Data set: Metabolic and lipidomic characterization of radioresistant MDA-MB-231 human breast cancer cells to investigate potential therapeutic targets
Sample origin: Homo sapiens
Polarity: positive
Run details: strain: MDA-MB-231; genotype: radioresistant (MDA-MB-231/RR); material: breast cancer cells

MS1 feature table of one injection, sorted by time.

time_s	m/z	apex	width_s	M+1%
76	848.8	2.0e4	3	-
76	625.4	2.9e4	10	-
76	624.5	2.3e4	2	-
76	564.2	2.3e4	9	-
76	984.9	2.1e4	2	-
76	796.6	3.3e4	8	-
76	703.4	3.1e4	2	-
76	617.0	2.6e4	4	-
76	616.9	2.5e4	5	-
76	606.7	2.2e4	2	-
76	835.2	2.2e4	6	-
76	730.5	2.0e4	1	-
76	774.9	3.5e4	9	-
76	586.2	3.1e4	7	-
76	799.5	2.9e4	2	-
76	615.0	2.8e4	7	-
76	1035.3	2.6e4	7	-
76	795.7	2.6e4	6	-
76	1041.7	2.3e4	9	-
76	595.3	4.2e4	6	-
76	578.7	4.1e4	5	-
76	586.1	3.5e4	13	-
76	985.3	3.2e4	6	-
76	768.4	2.3e4	4	-
76	777.3	2.3e4	5	-
76	772.9	2.1e4	9	-
76	575.9	2.8e4	4	-
76	596.9	2.2e4	7	-
76	824.0	2.1e4	4	-
76	671.7	2.1e4	5	-
77	595.8	3.1e4	7	-
77	703.9	2.5e4	3	-
77	480.7	2.4e4	4	-
77	812.8	2.1e4	3	-
77	641.0	2.9e4	4	-
77	606.6	2.4e4	11	-
77	810.4	2.3e4	7	-
77	1015.4	2.1e4	7	-
77	849.8	2.1e4	2	-
77	631.0	2.1e4	6	-
